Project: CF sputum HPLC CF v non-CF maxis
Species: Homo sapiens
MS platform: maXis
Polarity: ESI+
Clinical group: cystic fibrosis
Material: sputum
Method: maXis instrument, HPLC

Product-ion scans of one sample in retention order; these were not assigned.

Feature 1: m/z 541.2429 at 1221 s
120.081 184
129.101 114
130.064 168
132.081 122
132.102 168
136.076 127
159.091 999
166.093 103
170.059 111
181.057 114
187.087 108
201.124 106
263.061 168
272.177 154
281.078 95
284.099 165
301.152 347
318.180 97
385.147 154
395.128 95
428.145 317
429.142 144

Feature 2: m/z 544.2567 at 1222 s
129.105 47
130.065 100
132.081 49
132.099 75
143.119 66
144.080 53
159.092 999
160.093 99
169.082 53
187.085 100
227.070 53
245.185 60
272.174 51
284.105 57
297.159 59
301.155 132
302.162 47
367.138 72
385.152 209
386.148 65
395.136 78
428.145 97

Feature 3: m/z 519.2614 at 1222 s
94.069 84
103.056 91
107.852 105
119.910 105
120.080 999
121.083 149
122.107 109
124.079 91
133.104 102
136.069 102
166.084 134
182.078 142
183.093 94
195.078 91
197.131 164
213.087 200
215.138 98
227.101 94
233.171 102
241.088 91
263.137 105
279.169 287

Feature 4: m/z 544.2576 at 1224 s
130.065 175
132.078 66
132.101 155
144.079 77
159.091 999
160.095 126
187.086 294
188.065 70
199.072 109
200.139 66
201.123 106
209.058 68
227.124 65
229.156 68
284.101 102
301.152 237
302.114 77
302.154 77
318.178 75
367.140 104
385.155 71
413.151 65

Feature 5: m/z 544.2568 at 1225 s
120.078 79
130.065 238
131.073 54
159.091 999
160.095 192
173.130 68
187.085 188
188.071 56
198.125 50
227.066 53
229.153 57
255.158 50
272.175 54
273.158 65
274.131 51
284.102 82
285.119 51
301.154 100
303.058 51
385.153 96
386.158 74
428.148 54

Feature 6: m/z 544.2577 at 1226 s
120.080 58
130.066 184
132.103 71
144.080 128
147.122 51
159.092 999
160.094 135
187.087 159
188.071 78
201.126 53
263.135 73
272.171 61
284.103 58
301.152 229
302.154 73
318.180 80
351.170 51
367.141 77
368.145 55
385.154 58
395.140 67
411.205 53

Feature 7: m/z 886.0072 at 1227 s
131.890 79
137.133 79
203.147 96
229.155 999
230.154 247
326.867 79
378.204 96
385.245 117
525.167 96
530.293 171
531.300 163
532.312 84
554.285 84
557.219 79
573.304 134
586.253 79
640.334 88
658.313 96
705.403 84
747.375 96
813.409 105
814.263 100

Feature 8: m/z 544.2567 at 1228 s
130.067 145
132.080 107
132.101 243
139.051 66
144.079 50
159.093 999
160.095 121
169.074 41
170.059 103
187.089 134
188.069 55
217.138 51
227.063 74
272.180 43
284.103 50
285.013 48
301.153 114
303.119 47
367.137 123
368.145 52
385.148 227
396.138 50

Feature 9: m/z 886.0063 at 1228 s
120.086 79
134.086 66
189.081 69
219.098 66
229.154 999
230.158 76
233.161 79
242.926 63
263.136 86
274.160 99
284.154 82
292.115 66
315.169 69
386.246 99
435.136 66
486.263 66
530.296 185
640.244 112
697.310 76
733.418 66
756.344 165
814.417 76

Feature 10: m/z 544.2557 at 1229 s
120.080 91
130.065 116
132.082 96
132.101 60
145.084 47
159.091 999
160.095 170
170.058 43
181.059 69
187.088 163
226.088 47
243.133 58
284.099 51
285.013 71
301.152 223
302.157 107
318.184 50
351.167 41
385.150 99
395.132 52
414.146 44
424.482 59

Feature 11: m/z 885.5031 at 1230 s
112.074 92
131.035 80
149.089 84
229.116 88
229.153 999
230.158 96
233.154 80
274.093 80
301.147 76
375.210 76
376.224 88
385.235 76
435.186 88
449.233 76
450.194 80
486.308 100
530.294 225
531.289 72
532.316 84
771.923 76
813.402 108
843.996 84

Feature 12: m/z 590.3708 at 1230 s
118.087 173
120.078 177
132.105 92
133.087 100
166.080 92
201.125 136
203.137 100
217.142 92
229.118 682
233.111 100
284.121 152
286.138 108
297.100 92
310.121 104
314.208 104
342.202 999
343.206 169
374.705 120
441.268 317
442.269 229
443.273 185
527.310 100

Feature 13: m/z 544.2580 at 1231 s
115.057 58
120.079 54
130.064 137
132.082 57
132.101 52
136.076 55
144.120 48
159.092 999
160.095 119
187.085 175
209.052 43
227.065 50
272.172 47
274.120 79
285.018 57
301.155 194
302.156 82
318.186 65
367.138 82
385.150 47
395.131 57
413.146 77

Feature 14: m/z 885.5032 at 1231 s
183.147 57
211.138 60
217.114 69
229.154 999
229.206 60
274.090 115
292.118 60
339.107 80
357.246 72
363.151 89
404.204 69
413.276 57
494.253 57
530.298 175
531.304 92
533.289 57
600.335 72
626.266 75
718.420 57
756.354 57
813.408 63
874.427 57

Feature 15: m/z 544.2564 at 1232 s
120.081 74
130.065 190
132.081 120
132.103 77
133.105 42
144.081 41
145.081 42
159.092 999
160.094 117
181.058 47
187.086 155
199.070 46
227.067 93
245.180 87
255.144 50
256.111 61
272.173 205
284.106 49
301.153 263
318.183 68
385.151 124
395.133 67

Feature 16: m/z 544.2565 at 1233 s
130.065 156
132.081 72
144.079 56
155.083 53
159.091 999
160.094 133
170.060 72
187.087 178
188.091 52
201.123 84
205.098 54
245.183 80
272.178 141
284.104 62
301.155 226
302.160 96
318.178 73
351.164 52
367.146 69
385.145 87
386.151 58
413.147 56

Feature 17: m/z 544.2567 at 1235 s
129.100 44
130.064 90
132.081 72
144.080 82
159.092 999
160.095 99
170.060 55
187.086 186
188.093 65
198.124 64
209.056 52
227.066 72
227.170 43
255.144 58
272.177 65
301.153 183
318.185 100
367.139 76
385.151 95
386.151 58
395.134 96
396.148 72

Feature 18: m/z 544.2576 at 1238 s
110.071 67
120.079 75
130.065 148
131.070 55
132.080 85
132.103 94
142.064 86
144.080 62
159.091 999
160.096 142
187.085 158
188.068 73
225.123 62
259.110 62
284.101 65
301.155 190
302.119 78
302.156 86
385.146 91
395.136 65
413.147 85
429.226 65

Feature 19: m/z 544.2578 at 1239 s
129.101 73
130.064 165
132.082 79
132.103 130
144.083 86
159.091 999
160.095 165
170.057 99
173.129 86
185.097 68
187.087 148
188.069 130
205.098 86
227.172 77
242.150 88
259.109 137
284.108 79
301.156 238
377.128 71
385.150 77
395.139 108
413.140 68

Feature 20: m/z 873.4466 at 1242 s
185.130 69
201.119 100
217.155 112
231.064 94
260.104 67
302.205 67
370.243 74
373.240 271
388.101 322
401.167 62
473.193 270
474.194 78
501.182 635
502.186 186
554.209 89
572.220 856
573.222 329
643.258 999
644.262 168
645.261 74
756.343 185
757.345 78

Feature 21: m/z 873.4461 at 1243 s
201.122 82
231.172 81
256.169 62
260.105 119
285.155 65
373.243 237
388.097 302
389.107 65
473.189 226
474.195 78
486.327 70
501.183 808
502.189 188
503.192 67
554.209 92
572.220 999
573.219 348
574.222 81
643.255 985
644.259 267
645.264 129
756.329 95

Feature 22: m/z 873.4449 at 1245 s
175.092 68
185.130 104
201.129 77
231.170 87
256.165 79
260.107 77
302.204 81
344.145 65
373.244 161
388.099 279
473.187 195
474.187 79
483.163 87
501.184 411
502.185 100
554.201 66
572.218 879
573.222 321
643.256 999
644.258 281
645.266 77
756.342 102

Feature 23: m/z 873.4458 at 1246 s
127.088 138
143.121 97
175.092 138
185.128 104
203.085 141
231.059 91
256.165 126
260.106 262
345.195 93
373.193 147
373.248 167
388.098 463
389.107 100
473.190 205
483.179 99
501.181 664
502.187 166
572.221 999
573.220 186
574.228 91
643.259 900
644.259 300

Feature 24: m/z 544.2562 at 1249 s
110.072 68
120.078 71
130.065 126
132.100 185
136.071 78
159.091 999
160.095 185
187.085 316
199.071 147
205.092 71
227.072 73
230.125 114
268.129 68
275.118 89
301.151 253
360.160 66
367.136 131
385.152 149
386.476 99
395.138 185
428.168 89
541.221 99

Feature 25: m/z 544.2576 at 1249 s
106.027 45
120.081 62
129.103 47
130.065 95
132.083 79
140.075 39
159.091 999
160.095 127
170.057 55
187.086 224
188.086 38
209.057 44
213.085 38
227.067 55
274.118 47
284.102 56
301.154 168
318.186 74
327.154 41
367.137 88
385.150 83
395.135 70

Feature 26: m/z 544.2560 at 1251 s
130.066 131
132.080 80
132.101 88
144.079 76
159.092 999
160.094 160
181.062 62
187.086 233
188.090 39
199.077 49
221.066 42
227.066 55
229.149 58
274.118 70
284.100 104
301.154 317
302.115 51
302.158 134
318.181 70
367.140 46
385.148 148
395.136 48

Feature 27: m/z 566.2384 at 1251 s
130.069 76
136.073 80
140.080 76
158.063 83
159.090 118
171.081 94
227.082 302
245.062 87
249.045 205
249.094 87
254.200 83
267.059 219
289.099 108
307.181 80
340.163 492
341.176 83
387.173 80
407.136 128
435.129 135
453.138 999
454.141 135
465.212 80

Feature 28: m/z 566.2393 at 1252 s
120.082 73
129.103 60
159.089 64
181.076 62
209.092 62
227.079 257
249.049 189
250.050 124
267.059 246
287.138 78
294.338 58
310.198 69
314.147 62
334.037 64
340.162 493
341.169 140
376.651 60
410.190 64
419.149 67
453.137 999
454.141 391
455.134 95

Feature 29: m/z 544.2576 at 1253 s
130.065 109
132.080 68
132.101 55
159.092 999
160.094 111
187.086 129
274.117 30
284.102 43
301.154 146
302.157 34
318.183 51
367.139 47
385.150 62
395.134 60

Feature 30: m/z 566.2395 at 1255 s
143.122 42
159.091 45
181.072 64
197.142 49
199.173 39
211.144 42
223.918 47
227.079 151
229.091 55
249.045 257
267.062 296
276.131 42
307.086 40
340.162 405
341.162 158
388.116 40
420.157 42
435.128 112
453.138 999
454.140 200
468.799 40
563.313 50

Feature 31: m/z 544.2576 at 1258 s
120.085 30
130.064 37
132.103 52
144.082 32
159.092 999
160.096 108
166.086 30
170.062 31
187.085 138
188.089 31
229.154 30
273.156 41
284.101 31
301.156 181
302.157 87
318.175 65
367.136 48
385.155 52
386.147 39
395.134 58
396.152 40

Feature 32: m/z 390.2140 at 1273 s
103.053 242
113.071 115
120.081 999
121.084 237
123.083 102
130.065 94
132.099 90
135.080 139
147.114 102
149.024 147
149.061 168
155.014 94
166.085 373
172.074 139
177.008 94
192.105 102
197.130 323
205.044 94
251.106 102
304.025 102
314.027 160
351.065 102

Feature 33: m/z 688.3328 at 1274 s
104.053 164
132.083 177
159.092 999
160.095 149
166.085 108
187.086 88
195.080 101
240.098 348
241.099 144
272.174 320
290.135 164
301.153 267
318.126 340
318.181 288
319.180 86
343.142 164
371.135 220
372.141 119
412.194 96
512.197 96
529.227 293
557.222 187

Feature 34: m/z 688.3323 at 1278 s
104.052 228
132.082 81
159.091 999
160.097 92
240.099 305
272.174 114
290.133 199
295.143 145
300.165 97
301.157 315
302.153 90
314.156 77
318.129 285
318.183 331
343.142 175
371.142 294
372.138 92
449.220 138
512.178 103
529.222 125
557.213 190
558.222 85

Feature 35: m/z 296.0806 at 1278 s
93.060 76
94.065 88
106.063 67
108.044 289
109.045 88
116.931 97
121.071 73
132.066 82
132.082 79
134.059 999
135.063 137
140.021 67
146.071 109
147.076 121
160.086 200
162.067 131
176.031 70
188.013 67
188.080 67
198.021 112
204.120 79
222.152 67

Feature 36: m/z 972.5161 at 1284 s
186.086 129
217.157 193
259.210 97
327.241 110
355.236 226
388.100 219
401.173 139
401.278 110
473.185 106
501.182 441
572.221 638
573.218 193
574.229 164
643.255 999
644.258 351
645.258 113
756.341 528
757.344 406
758.352 97
855.410 348
856.407 164
857.405 116

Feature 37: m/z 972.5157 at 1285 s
185.137 89
186.125 105
253.158 86
270.191 80
284.196 83
355.237 151
356.230 108
401.282 224
472.314 200
501.183 307
502.189 145
529.175 83
572.218 350
573.222 160
643.259 999
644.260 114
645.258 98
756.345 467
757.334 240
758.354 101
855.417 221
856.413 151

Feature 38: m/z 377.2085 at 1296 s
92.051 57
95.045 54
105.069 54
107.049 162
107.088 62
113.106 51
128.107 76
135.081 999
136.082 54
146.982 76
152.018 62
160.991 60
165.080 65
174.186 51
189.026 60
200.140 57
209.117 246
216.125 95
254.092 57
281.079 54
294.198 57
349.164 62

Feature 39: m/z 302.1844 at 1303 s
95.088 40
104.056 42
122.028 40
158.061 38
159.068 132
160.075 85
169.897 36
172.074 244
183.063 36
184.075 81
185.084 43
186.056 71
187.237 40
214.162 47
254.060 52
256.170 507
257.172 87
282.150 57
283.156 36
284.165 999
285.167 137
286.177 48

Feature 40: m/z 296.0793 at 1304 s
93.056 151
99.054 171
106.062 98
108.044 522
109.047 159
109.103 102
120.082 314
130.063 167
134.060 999
135.062 241
146.071 167
156.013 94
160.086 208
172.086 98
188.082 155
194.039 110
198.029 98
199.022 98
207.013 110
217.990 98
222.132 98
223.015 98

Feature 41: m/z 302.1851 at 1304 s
123.096 40
127.092 35
130.069 40
159.067 246
160.031 34
160.078 49
172.075 130
173.083 47
178.062 37
179.921 35
184.962 57
185.080 57
186.084 47
200.103 41
201.140 38
228.140 34
256.169 350
257.172 77
282.145 69
284.165 999
285.098 37
285.166 338

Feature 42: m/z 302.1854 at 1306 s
101.063 41
111.114 36
124.965 36
130.921 36
159.067 378
160.079 46
161.078 39
172.077 119
173.089 41
186.054 62
194.990 39
198.095 37
228.138 82
244.152 39
253.927 43
254.159 37
256.170 600
257.171 87
282.145 59
284.022 50
284.166 999
285.168 292

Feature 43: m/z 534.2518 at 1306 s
110.073 98
120.079 121
129.104 68
130.066 68
131.053 65
131.071 93
144.082 217
159.092 999
160.095 96
162.078 68
170.059 107
187.085 222
228.199 70
233.160 65
249.105 68
323.153 87
335.138 175
336.147 158
341.160 107
520.290 73
527.279 82
531.276 68

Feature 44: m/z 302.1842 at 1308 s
105.065 94
107.088 67
109.066 77
118.087 74
129.997 84
130.066 87
132.084 77
159.067 453
160.073 104
172.076 225
186.048 84
186.092 84
210.097 77
238.141 70
254.155 77
255.155 70
256.171 292
257.175 107
284.101 70
284.165 999
285.167 298
286.166 74

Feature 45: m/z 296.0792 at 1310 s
92.050 67
93.058 117
94.061 127
99.054 112
108.044 454
120.081 202
134.060 999
135.064 144
136.075 202
146.073 167
147.079 105
148.090 94
150.053 89
156.010 179
160.087 220
162.068 144
176.030 117
188.080 97
190.103 70
194.036 72
198.021 202
199.024 77

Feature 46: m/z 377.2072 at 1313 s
100.106 42
102.028 44
104.055 42
107.052 129
107.086 42
115.055 46
135.081 999
136.085 118
148.945 44
158.119 72
161.095 70
161.135 59
188.128 40
189.078 44
209.118 293
246.137 53
247.180 44
264.014 55
267.138 42
323.930 51
345.171 44
375.141 44

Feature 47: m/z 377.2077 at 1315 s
91.056 47
107.050 156
110.067 37
129.069 39
132.079 49
134.847 45
135.055 43
135.081 999
136.086 123
153.067 37
158.061 43
161.097 101
165.919 49
171.057 39
180.044 49
183.061 37
191.111 43
209.075 47
209.120 259
210.051 39
210.122 41
234.924 43

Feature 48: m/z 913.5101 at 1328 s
160.971 102
216.095 88
229.154 186
253.118 999
254.119 116
277.155 175
364.187 172
366.200 158
367.205 95
385.204 84
453.236 291
454.244 91
515.232 193
516.226 109
548.297 112
566.326 126
665.385 109
666.362 109
682.357 273
683.348 207
778.383 102
864.499 112

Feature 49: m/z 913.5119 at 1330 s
136.075 275
169.131 93
215.153 89
216.097 290
229.154 197
253.118 999
254.121 349
366.204 213
384.198 93
453.241 329
454.232 151
486.234 217
508.131 89
515.222 170
566.310 147
567.329 155
568.331 116
678.301 93
682.360 163
737.419 101
777.348 120
864.469 120

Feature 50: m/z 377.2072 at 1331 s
107.049 150
108.050 59
135.081 999
136.085 145
161.098 60
191.103 41
209.118 440
210.120 62
243.137 34

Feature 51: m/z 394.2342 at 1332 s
95.061 44
107.051 159
108.053 46
130.047 42
135.080 999
136.085 133
137.089 44
161.052 46
161.099 52
171.070 42
179.082 46
180.063 42
181.062 44
189.069 52
209.117 717
210.124 119
217.122 46
231.016 44
244.092 42
251.002 42
263.030 42
282.983 65

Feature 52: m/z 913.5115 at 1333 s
136.076 102
169.146 81
173.129 81
188.107 141
215.135 78
216.096 173
253.119 999
254.122 109
255.120 81
295.130 74
364.194 81
366.198 102
367.213 92
425.277 173
426.280 78
435.234 78
453.234 212
454.248 124
515.225 102
566.321 180
682.362 173
804.033 99

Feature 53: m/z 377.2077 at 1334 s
107.049 162
135.081 999
136.083 109
161.095 40
209.117 349
210.121 49

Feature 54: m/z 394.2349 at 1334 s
49.900 55
95.051 94
107.047 47
109.097 43
110.072 53
135.081 999
136.080 100
137.081 47
169.012 45
174.063 53
180.061 78
189.065 96
190.025 45
202.069 59
205.833 53
209.117 860
210.120 147
211.119 49
212.127 57
314.087 47
359.184 47
364.186 45

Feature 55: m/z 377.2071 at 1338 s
110.073 63
118.956 60
120.058 75
120.084 66
135.081 999
136.084 109
137.126 63
146.096 75
156.953 69
170.065 60
180.119 60
209.118 308
209.979 69
210.123 121
218.087 66
223.152 60
232.038 72
234.148 66
238.260 63
259.182 60
286.273 69
329.190 60

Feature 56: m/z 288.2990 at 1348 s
48.951 54
74.069 59
104.061 77
106.064 64
106.087 999
107.089 138
113.044 64
120.084 59
121.062 61
127.051 54
130.067 72
137.008 51
143.984 51
169.089 64
191.002 51
191.915 59
229.004 54
241.237 54
252.990 54
268.022 51
270.279 64
270.956 54

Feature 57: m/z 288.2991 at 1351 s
68.041 71
69.993 54
81.920 54
88.073 64
97.105 69
106.086 999
107.091 98
108.092 54
112.989 52
124.084 61
130.070 71
132.961 56
147.081 56
149.132 98
175.130 52
184.983 54
196.977 52
211.880 52
240.830 66
270.280 140
271.280 52
272.293 52

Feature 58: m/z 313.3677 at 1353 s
105.034 57
109.103 55
158.006 52
163.074 57
167.984 52
179.003 63
179.085 55
182.099 52
185.988 60
199.129 60
200.197 57
227.029 52
296.331 999
297.333 480
298.336 123

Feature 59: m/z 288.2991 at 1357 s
75.970 31
88.077 34
102.091 93
106.087 999
107.088 130
108.090 32
115.036 42
115.078 34
117.068 39
120.082 39
121.066 45
157.043 41
165.925 37
175.140 37
179.021 52
181.124 37
220.891 37
226.278 34
244.263 36
247.133 32
263.101 32
269.779 32

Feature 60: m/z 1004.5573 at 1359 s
104.052 72
120.068 107
136.078 118
215.144 88
231.118 76
265.127 76
267.112 76
283.127 999
284.109 84
295.117 217
296.111 84
343.194 76
396.158 88
414.172 865
415.171 206
416.169 118
513.242 263
514.240 191
557.229 76
858.422 88
921.844 92
977.673 107

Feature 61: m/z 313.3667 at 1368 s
124.020 81
129.099 70
135.116 95
135.988 70
136.933 70
137.093 73
146.060 70
149.058 70
154.030 77
156.172 84
166.997 92
171.005 70
185.828 84
187.139 70
207.039 70
220.026 77
226.107 92
231.001 73
287.098 73
296.330 999
297.332 338
298.332 147

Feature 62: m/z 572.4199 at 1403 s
57.900 57
102.052 67
117.958 57
119.957 82
129.060 65
129.103 999
130.102 97
146.113 60
151.088 82
171.115 102
172.117 57
186.127 104
211.208 57
239.068 60
305.181 80
362.206 60
396.321 82
464.253 62
465.351 127
466.335 102
483.355 72
554.387 80

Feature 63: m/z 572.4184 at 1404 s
112.087 42
129.102 999
170.115 42
171.116 67
186.124 115
198.129 52
223.939 48
251.160 50
254.244 42
270.286 52
288.160 42
294.292 44
295.116 44
305.183 158
306.187 44
310.274 56
353.083 52
397.315 44
455.360 42
465.335 94
483.352 46
539.335 46
